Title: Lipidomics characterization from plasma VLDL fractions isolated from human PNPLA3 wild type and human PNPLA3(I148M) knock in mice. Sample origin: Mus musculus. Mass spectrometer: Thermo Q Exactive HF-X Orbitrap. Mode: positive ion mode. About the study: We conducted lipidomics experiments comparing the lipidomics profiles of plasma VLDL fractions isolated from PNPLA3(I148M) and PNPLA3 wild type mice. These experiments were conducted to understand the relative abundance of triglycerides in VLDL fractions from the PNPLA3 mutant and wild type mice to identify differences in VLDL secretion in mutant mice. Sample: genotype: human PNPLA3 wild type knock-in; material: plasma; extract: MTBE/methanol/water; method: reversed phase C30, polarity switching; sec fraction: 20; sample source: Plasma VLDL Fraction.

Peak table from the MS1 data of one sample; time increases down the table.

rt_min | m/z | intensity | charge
7.33 | 720.6526 | 1.3e5 | -
7.34 | 353.3026 | 1.7e5 | -
7.34 | 760.6968 | 1.2e5 | -
7.36 | 666.6017 | 1.7e5 | -
7.36 | 769.7143 | 1.6e5 | 1
7.37 | 707.1695 | 1.4e5 | -
7.37 | 740.7004 | 1.4e5 | -
7.39 | 679.6355 | 3.5e5 | 1
7.39 | 747.6833 | 2.7e5 | 1
7.39 | 791.6892 | 1.8e5 | -
7.39 | 351.3297 | 1.7e5 | -
7.39 | 762.6930 | 1.2e5 | -
7.40 | 725.6877 | 3.6e5 | -
7.40 | 266.1728 | 1.5e5 | -
7.43 | 210.1795 | 1.2e5 | -
7.52 | 420.3683 | 1.7e5 | -
7.53 | 250.1777 | 5.1e5 | -
7.55 | 722.5892 | 3.9e5 | -
7.56 | 790.6865 | 6.2e5 | -
7.56 | 719.6499 | 4.7e5 | -
7.56 | 716.6309 | 1.7e5 | -
7.61 | 875.7566 | 1.4e5 | 1
7.62 | 436.3580 | 5.4e5 | -
7.64 | 726.6918 | 1.3e5 | -
7.69 | 470.4206 | 2.6e5 | -
7.69 | 478.4105 | 1.4e5 | -
7.75 | 492.4029 | 1.9e5 | -
7.80 | 419.3154 | 2.1e5 | -
7.83 | 261.0658 | 5.5e5 | -
7.83 | 256.0867 | 2.3e5 | -
7.83 | 280.0969 | 1.3e5 | -
7.86 | 395.3135 | 2.1e5 | -
8.33 | 229.1047 | 1.2e5 | -
8.37 | 751.6331 | 5.0e5 | 1
8.37 | 443.1830 | 1.9e5 | -
8.37 | 517.2568 | 1.6e5 | -
8.37 | 444.3236 | 1.2e5 | -
8.39 | 223.0700 | 6.1e5 | -
8.39 | 729.6510 | 5.7e5 | 1
8.39 | 225.0654 | 2.6e5 | -
8.39 | 759.6730 | 2.3e5 | -
8.39 | 726.6898 | 1.6e5 | -
8.39 | 461.3365 | 1.5e5 | -
8.39 | 294.9389 | 1.2e5 | -
8.40 | 441.2978 | 2.4e5 | 1
8.40 | 709.6823 | 1.9e5 | -
8.40 | 786.6859 | 1.4e5 | -
8.42 | 285.1308 | 4.4e5 | -
8.42 | 277.0693 | 1.6e5 | -
8.45 | 423.3451 | 2.3e5 | -
8.51 | 360.3235 | 4.9e5 | -
8.54 | 339.3452 | 4.1e5 | -
8.58 | 781.1884 | 1.4e5 | -
8.59 | 776.2329 | 4.1e5 | 1
8.67 | 290.2838 | 1.2e5 | -
8.73 | 227.1006 | 1.2e5 | -
8.76 | 404.3314 | 1.3e5 | -
9.27 | 266.1475 | 1.2e5 | -
9.33 | 366.3730 | 1.3e5 | -
9.46 | 512.5042 | 1.8e5 | -
9.46 | 516.4262 | 1.7e5 | -
9.59 | 626.2163 | 1.2e5 | 1
9.60 | 717.6142 | 1.2e5 | -
9.61 | 258.1562 | 1.4e5 | -
9.63 | 340.3575 | 5.6e5 | 1
9.63 | 265.2022 | 1.4e5 | -
9.64 | 786.6322 | 3.3e5 | 1
9.66 | 466.5349 | 5.6e5 | 1
9.71 | 447.3454 | 2.0e5 | -
9.84 | 850.2517 | 3.4e5 | 1
9.84 | 546.4887 | 1.2e5 | -
9.84 | 231.1350 | 1.2e5 | -
9.88 | 242.0348 | 3.6e5 | -
9.88 | 256.0867 | 2.2e5 | -
9.88 | 322.2527 | 2.1e5 | -
9.88 | 769.6091 | 1.9e5 | 1
9.88 | 280.0966 | 1.9e5 | -
9.88 | 224.0117 | 1.3e5 | -
9.88 | 243.0194 | 1.2e5 | -
9.96 | 395.3501 | 4.1e5 | 1
10.12 | 786.6325 | 3.0e5 | 1
10.15 | 516.4265 | 1.4e5 | -
10.18 | 209.1649 | 1.4e5 | -
10.21 | 226.0121 | 1.2e5 | -
10.24 | 205.1295 | 4.8e5 | -
10.25 | 746.6608 | 1.9e5 | -
10.28 | 639.5826 | 2.0e5 | -
10.31 | 674.6201 | 3.6e5 | 1
10.31 | 638.6282 | 2.9e5 | -
10.32 | 745.6574 | 4.8e5 | -
10.34 | 681.5825 | 2.0e5 | -
10.46 | 780.5537 | 1.2e5 | -
10.47 | 309.1674 | 1.2e5 | -
10.53 | 806.5547 | 1.4e5 | -
10.58 | 553.3902 | 5.1e5 | 1
10.58 | 804.5549 | 2.7e5 | 1
10.58 | 215.2200 | 1.2e5 | -
10.59 | 701.5602 | 4.7e5 | 1
10.59 | 332.3310 | 1.2e5 | -
10.60 | 854.5682 | 1.3e5 | -
10.62 | 293.1723 | 1.2e5 | -
10.65 | 381.3404 | 1.2e5 | -
10.72 | 240.1808 | 1.2e5 | -
10.77 | 328.2846 | 1.2e5 | -
10.80 | 706.5945 | 1.7e5 | -
10.81 | 874.5580 | 3.4e5 | 1
10.81 | 226.0992 | 1.2e5 | -
10.84 | 265.1658 | 1.5e5 | -
10.87 | 705.5912 | 3.5e5 | -
10.87 | 405.1256 | 1.4e5 | -
10.90 | 202.1438 | 2.2e5 | -
10.93 | 241.1294 | 1.4e5 | -
10.93 | 800.5923 | 1.3e5 | -
10.94 | 830.5706 | 3.2e5 | 1
10.99 | 780.5548 | 2.6e5 | 1
10.99 | 663.6406 | 1.7e5 | -
11.02 | 294.9389 | 1.3e5 | -
11.03 | 220.9347 | 1.3e5 | -
11.05 | 730.5383 | 1.5e5 | -
11.05 | 231.1592 | 1.4e5 | -
11.06 | 679.6349 | 1.2e5 | -
11.08 | 924.2707 | 2.2e5 | -
11.08 | 243.1089 | 2.0e5 | -
11.09 | 671.6091 | 1.2e5 | -
11.11 | 925.2710 | 2.4e5 | 1
11.12 | 283.1875 | 1.3e5 | -
11.15 | 738.6470 | 1.4e5 | -
11.15 | 287.1466 | 1.2e5 | -
11.23 | 689.5598 | 2.4e5 | 1
11.23 | 364.3055 | 1.2e5 | -
11.33 | 809.6842 | 1.4e5 | -
11.35 | 339.2140 | 1.2e5 | -
11.39 | 808.5743 | 1.5e5 | -
11.39 | 213.1710 | 1.4e5 | -
11.40 | 457.2773 | 1.6e5 | -
11.42 | 204.1595 | 1.4e5 | -
11.43 | 341.2662 | 2.3e5 | -
11.43 | 540.5361 | 1.8e5 | -
11.48 | 228.1456 | 1.3e5 | -
11.51 | 780.5544 | 5.3e5 | 1
11.51 | 267.1931 | 1.2e5 | -
11.52 | 273.1670 | 5.3e5 | -
11.54 | 399.3084 | 2.4e5 | -
11.58 | 255.1063 | 4.5e5 | -
11.58 | 308.2432 | 1.4e5 | -
11.64 | 281.1722 | 1.3e5 | -
11.64 | 285.2981 | 1.2e5 | -
11.65 | 255.1816 | 2.2e5 | -
11.65 | 443.3345 | 2.1e5 | -
11.65 | 297.2034 | 1.4e5 | -
11.67 | 355.2817 | 4.8e5 | 1
11.67 | 219.1449 | 1.9e5 | -
11.73 | 248.1241 | 1.4e5 | -
11.74 | 203.1504 | 1.3e5 | -
11.76 | 345.1884 | 1.3e5 | -
11.77 | 508.5821 | 1.2e5 | -
11.79 | 381.3404 | 1.3e5 | -
11.85 | 257.1722 | 1.8e5 | -
11.92 | 744.5543 | 3.1e5 | 1
11.92 | 385.2926 | 1.3e5 | -
11.93 | 257.1244 | 2.1e5 | -
11.93 | 259.1401 | 2.0e5 | -
11.96 | 210.1795 | 2.0e5 | -
11.96 | 369.2978 | 1.6e5 | -
11.96 | 421.3519 | 1.2e5 | -
11.98 | 476.3068 | 1.4e5 | -
11.98 | 260.1354 | 1.3e5 | -
11.98 | 240.1706 | 1.2e5 | -
11.99 | 213.1096 | 2.5e5 | -
12.01 | 570.5476 | 3.3e5 | 1
12.01 | 327.1776 | 1.5e5 | -
12.02 | 847.6046 | 4.6e5 | 1
12.02 | 830.5770 | 2.1e5 | -
12.02 | 266.1966 | 1.2e5 | -
12.04 | 758.6781 | 2.7e5 | -
12.04 | 231.1350 | 1.5e5 | -
12.07 | 744.7020 | 2.5e5 | -
12.07 | 542.4268 | 1.4e5 | -
12.08 | 508.5819 | 3.0e5 | 1
12.08 | 211.0927 | 1.4e5 | -
12.10 | 226.9515 | 2.2e5 | -
12.10 | 235.1551 | 1.8e5 | -
12.10 | 248.1353 | 1.5e5 | -
12.11 | 224.1501 | 1.7e5 | -
12.12 | 209.1648 | 1.3e5 | -
12.12 | 239.0801 | 1.3e5 | -
12.14 | 317.1569 | 1.8e5 | -
12.14 | 506.5128 | 1.5e5 | -
12.14 | 294.9389 | 1.4e5 | -
12.14 | 760.5797 | 1.4e5 | -
12.14 | 295.2129 | 1.2e5 | -
12.15 | 723.7080 | 2.2e5 | 1
12.15 | 257.1359 | 1.9e5 | -
12.15 | 455.3775 | 1.6e5 | -
12.15 | 309.1305 | 1.3e5 | -
12.17 | 415.3032 | 1.9e5 | -
12.17 | 302.2336 | 1.6e5 | -
12.17 | 305.0290 | 1.6e5 | -
12.17 | 293.2087 | 1.5e5 | -
12.17 | 756.6814 | 1.4e5 | -
